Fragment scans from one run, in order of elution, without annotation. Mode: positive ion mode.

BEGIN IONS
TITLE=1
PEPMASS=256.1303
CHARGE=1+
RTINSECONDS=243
98.0970 2
156.1384 11
174.1493 100
175.1531 4
256.1315 16
END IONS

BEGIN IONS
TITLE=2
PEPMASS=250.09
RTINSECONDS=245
77.0392 4
98.9849 33
135.0558 6
148.0632 5
161.0944 4
223.9774 29
232.0836 86
241.9884 83
250.0936 100
END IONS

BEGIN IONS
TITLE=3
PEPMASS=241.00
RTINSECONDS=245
73.0555 2
90.0836 1
213.9932 24
223.9773 10
231.1511 2
232.0038 21
241.0037 100
END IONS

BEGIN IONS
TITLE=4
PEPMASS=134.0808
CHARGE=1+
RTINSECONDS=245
56.0505 22
74.0609 100
88.0401 6
98.0972 9
106.0656 3
116.0711 6
116.1074 3
134.0816 11
END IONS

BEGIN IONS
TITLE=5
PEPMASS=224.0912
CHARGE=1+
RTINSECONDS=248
60.0454 9
72.0453 23
88.0401 7
107.0498 17
135.0439 4
161.0608 6
224.0923 100
END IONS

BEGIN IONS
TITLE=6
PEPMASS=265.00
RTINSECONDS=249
196.9671 3
223.9772 35
241.9879 100
256.0039 27
265.0039 81
END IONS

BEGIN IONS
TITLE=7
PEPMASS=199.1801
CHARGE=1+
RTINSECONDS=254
69.0708 15
74.0973 100
100.0763 27
111.1175 17
199.1819 34
END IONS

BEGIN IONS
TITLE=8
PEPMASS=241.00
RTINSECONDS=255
53.9638 1
79.9999 1
213.9928 24
223.9773 11
232.0040 17
241.0039 100
END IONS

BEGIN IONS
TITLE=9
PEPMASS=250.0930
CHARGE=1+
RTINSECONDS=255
59.0501 4
71.9215 3
86.0977 4
98.9849 37
135.0555 6
223.9777 34
232.0836 89
233.0859 6
241.9878 77
250.0941 100
END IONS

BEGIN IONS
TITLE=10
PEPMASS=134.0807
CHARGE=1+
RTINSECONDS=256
56.0505 18
74.0610 100
75.0642 2
88.0403 2
98.0971 3
116.0710 5
134.0815 16
END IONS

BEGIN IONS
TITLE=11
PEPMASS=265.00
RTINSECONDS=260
223.9774 35
241.9879 100
256.0034 30
265.0040 85
END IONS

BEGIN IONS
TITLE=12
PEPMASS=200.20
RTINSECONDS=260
69.0710 5
74.0973 70
100.0764 16
111.1172 15
200.2011 100
END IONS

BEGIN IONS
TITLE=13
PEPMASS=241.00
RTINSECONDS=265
70.0432 1
213.9928 23
223.9777 11
232.0034 17
241.0038 100
END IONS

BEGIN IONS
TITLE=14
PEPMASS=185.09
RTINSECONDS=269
102.0920 100
103.0952 10
137.0715 2
185.0925 53
END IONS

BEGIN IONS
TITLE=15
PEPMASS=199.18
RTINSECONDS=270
58.0662 45
64.0096 3
69.0708 22
74.0974 100
81.0708 3
100.0765 27
111.1176 20
119.9634 3
123.1172 19
199.1812 45
END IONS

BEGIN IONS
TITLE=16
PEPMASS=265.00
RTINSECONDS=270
223.9774 31
241.9879 100
256.0040 35
265.0039 85
END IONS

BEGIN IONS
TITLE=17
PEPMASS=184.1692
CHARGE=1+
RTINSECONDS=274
102.0920 100
103.0954 3
184.1700 20
END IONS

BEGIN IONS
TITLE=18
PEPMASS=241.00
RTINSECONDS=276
60.0455 3
213.9937 21
221.1700 5
223.9768 12
232.0033 20
241.0038 100
END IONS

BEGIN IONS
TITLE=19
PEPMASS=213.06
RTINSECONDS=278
83.0222 10
88.0765 45
153.0275 83
174.9545 7
213.0593 100
END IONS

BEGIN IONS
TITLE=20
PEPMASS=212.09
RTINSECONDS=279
65.9720 12
112.8537 15
129.9952 16
153.0275 100
END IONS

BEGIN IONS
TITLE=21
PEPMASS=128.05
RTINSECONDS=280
69.0093 100
81.0456 64
99.0559 26
END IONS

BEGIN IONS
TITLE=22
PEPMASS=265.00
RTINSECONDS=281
223.9775 37
241.9878 100
256.0035 38
265.0039 93
END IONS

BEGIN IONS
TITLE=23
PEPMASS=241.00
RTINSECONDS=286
52.0529 2
57.0839 3
61.9367 3
213.9925 27
221.1705 3
223.9771 14
232.0035 19
241.0037 100
END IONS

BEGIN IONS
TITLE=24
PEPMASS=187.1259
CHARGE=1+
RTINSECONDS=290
83.0862 14
88.0223 100
100.0763 45
105.0483 3
128.0700 4
129.0400 3
144.0671 3
146.0817 4
187.1267 50
END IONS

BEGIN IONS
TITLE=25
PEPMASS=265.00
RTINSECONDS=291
223.9770 28
241.9879 100
256.0039 31
265.0037 71
END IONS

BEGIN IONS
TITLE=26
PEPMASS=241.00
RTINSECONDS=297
60.0452 4
133.0177 4
165.0555 9
213.9930 27
221.1700 5
222.0764 24
223.0802 6
232.0039 9
241.0039 100
END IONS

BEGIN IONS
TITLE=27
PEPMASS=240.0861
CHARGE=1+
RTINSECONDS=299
60.0456 3
82.0567 3
119.0499 5
121.0290 18
147.0450 6
165.0550 39
197.0547 4
204.0657 4
213.9927 7
222.0762 50
232.0037 6
240.0871 100
END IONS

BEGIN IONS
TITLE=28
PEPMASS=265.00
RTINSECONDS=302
223.9773 32
241.9880 100
242.0131 3
256.0036 35
265.0039 95
END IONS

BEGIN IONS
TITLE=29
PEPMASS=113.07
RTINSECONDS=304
51.9978 2
53.0033 2
55.0553 2
57.0711 2
57.9443 2
68.0504 12
69.0708 8
70.0297 2
71.0613 43
72.0452 2
79.0550 7
95.0611 34
96.0690 30
96.0816 8
97.0655 2
113.0715 100
END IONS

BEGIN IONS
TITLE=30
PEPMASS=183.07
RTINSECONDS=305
71.0501 2
83.0501 4
101.0604 11
102.0920 100
165.0581 5
183.0682 3
END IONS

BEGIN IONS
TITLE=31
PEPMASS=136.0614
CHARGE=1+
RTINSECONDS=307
57.9092 2
79.0554 2
81.0704 2
93.0706 2
95.0611 3
108.0447 2
136.0621 100
END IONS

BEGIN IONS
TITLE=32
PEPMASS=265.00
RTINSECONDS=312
223.9772 32
241.9879 100
256.0034 27
END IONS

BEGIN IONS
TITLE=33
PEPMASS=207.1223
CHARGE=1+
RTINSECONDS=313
59.0501 25
87.0449 100
89.0605 89
103.0762 13
114.0266 4
116.0533 13
121.0864 15
130.0031 3
131.0708 22
133.0864 32
173.8291 3
END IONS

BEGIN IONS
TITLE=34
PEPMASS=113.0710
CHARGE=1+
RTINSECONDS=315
68.0505 6
71.0613 54
72.0453 2
95.0611 44
96.0690 39
113.0715 100
END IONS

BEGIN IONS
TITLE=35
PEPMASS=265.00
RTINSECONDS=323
223.9771 41
241.9877 100
256.0033 28
265.0038 87
END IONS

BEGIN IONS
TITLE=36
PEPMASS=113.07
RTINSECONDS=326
68.0504 15
71.0613 9
95.0610 100
96.0639 2
96.0689 4
113.0714 66
END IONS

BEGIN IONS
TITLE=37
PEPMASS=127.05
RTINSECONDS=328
56.0505 2
70.0296 3
72.0453 7
83.0611 12
84.0451 7
100.0397 2
108.0559 6
109.0402 15
127.0505 100
END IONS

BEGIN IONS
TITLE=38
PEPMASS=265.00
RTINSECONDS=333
196.9664 3
223.9772 49
241.9878 100
256.0034 25
265.0038 87
END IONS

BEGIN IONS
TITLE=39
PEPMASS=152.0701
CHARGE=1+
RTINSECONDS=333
58.0662 16
59.0740 24
79.0550 3
81.0706 3
89.0603 3
95.0500 2
95.0862 4
97.0654 2
106.0658 4
107.0857 2
109.0652 4
110.0602 3
111.0445 2
123.9427 2
124.0767 3
125.0604 4
134.0604 100
135.0556 11
135.0646 3
152.0712 13
END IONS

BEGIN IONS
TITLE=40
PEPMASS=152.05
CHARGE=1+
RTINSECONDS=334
58.0662 17
59.0740 19
79.0551 3
81.0708 2
89.0606 3
93.0705 3
95.0863 4
107.0859 3
111.0447 3
111.0811 2
123.0814 2
124.0761 3
134.0605 100
135.0556 8
135.0645 3
152.0473 82
END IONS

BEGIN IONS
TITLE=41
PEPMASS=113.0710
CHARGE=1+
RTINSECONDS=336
68.0505 22
95.0611 100
113.0715 50
END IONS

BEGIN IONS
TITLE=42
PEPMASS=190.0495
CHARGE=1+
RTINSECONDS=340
144.1387 1
149.0238 11
162.0553 67
163.0587 3
173.0971 2
190.0503 100
END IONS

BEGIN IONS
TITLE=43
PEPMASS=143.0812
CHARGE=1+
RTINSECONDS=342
56.0505 7
57.0458 2
57.0707 2
60.0453 7
61.0407 1
68.0505 2
69.0341 1
69.9400 1
71.0611 1
71.0866 2
72.0453 21
83.0613 2
83.0863 3
84.0452 2
97.0291 3
97.0653 5
99.0558 10
100.0512 8
101.9505 2
125.0604 1
125.0723 1
126.0793 5
126.0915 1
143.0819 100
END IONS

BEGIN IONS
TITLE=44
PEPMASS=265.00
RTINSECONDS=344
223.9773 51
241.9879 100
256.0038 24
265.0040 89
END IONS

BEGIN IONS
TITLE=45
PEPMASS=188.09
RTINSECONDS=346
82.0660 2
83.0500 4
83.0863 4
88.0224 14
100.0764 100
101.0798 2
128.0709 13
129.0548 4
146.0603 2
146.0815 11
188.0928 7
END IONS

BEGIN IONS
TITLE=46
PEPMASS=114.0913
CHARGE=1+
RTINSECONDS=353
55.0189 7
68.0504 95
69.0344 8
69.0709 6
79.0551 5
85.0292 3
95.0610 8
96.0814 3
97.0291 3
97.0655 3
114.0919 100
END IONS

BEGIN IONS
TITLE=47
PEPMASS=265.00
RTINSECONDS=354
196.9664 3
223.9772 59
241.9879 100
256.0036 23
265.0039 88
END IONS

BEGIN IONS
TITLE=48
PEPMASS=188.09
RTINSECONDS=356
83.0499 3
84.0817 3
85.0657 3
88.0223 11
100.0764 100
101.0797 4
111.0448 3
128.0709 14
129.0550 3
130.0862 2
146.0605 4
146.0816 11
188.0924 5
END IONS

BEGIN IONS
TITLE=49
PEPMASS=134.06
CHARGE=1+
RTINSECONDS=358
53.0397 2
55.0189 6
56.0220 1
57.0346 12
59.9187 1
61.0293 2
69.0345 8
71.0137 2
73.0293 13
74.0610 1
78.0468 1
79.0551 17
85.0292 5
89.0608 1
91.0550 26
93.0706 11
105.0340 1
105.0704 6
106.0658 36
107.0498 2
107.0860 7
109.0650 2
109.9569 1
116.0500 13
124.0523 1
134.0604 100
END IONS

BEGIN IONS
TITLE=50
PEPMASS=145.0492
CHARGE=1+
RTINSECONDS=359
53.0397 4
55.0189 9
56.0505 4
57.0344 4
61.0294 19
62.9300 3
69.0345 49
71.0501 4
73.0296 2
81.0343 12
83.0135 2
83.0501 3
85.0293 100
86.0359 3
87.0447 3
97.0292 36
99.0447 10
100.0762 4
103.9561 2
109.0291 9
117.0338 2
121.9667 29
127.0393 8
145.0498 9
END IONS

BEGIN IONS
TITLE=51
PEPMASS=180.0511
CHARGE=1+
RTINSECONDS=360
74.0974 2
82.0536 1
107.0499 20
112.0512 7
124.0764 1
137.0462 54
163.0261 2
180.0521 100
END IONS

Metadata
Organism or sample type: Mesorhizobium_sp
Instrument: Q Exactive
Study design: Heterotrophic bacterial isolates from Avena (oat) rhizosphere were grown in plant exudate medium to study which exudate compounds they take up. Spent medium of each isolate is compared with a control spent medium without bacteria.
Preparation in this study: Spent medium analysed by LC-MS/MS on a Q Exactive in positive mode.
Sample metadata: method: Q Exactive, positive mode, LC-MS/MS; treatment: bacterial isolate incubation in plant exudates; material: spent medium; strain: URHA0056
Data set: Avena isolates exudates uptake
Tags: Avena, isolates, exudates, uptake
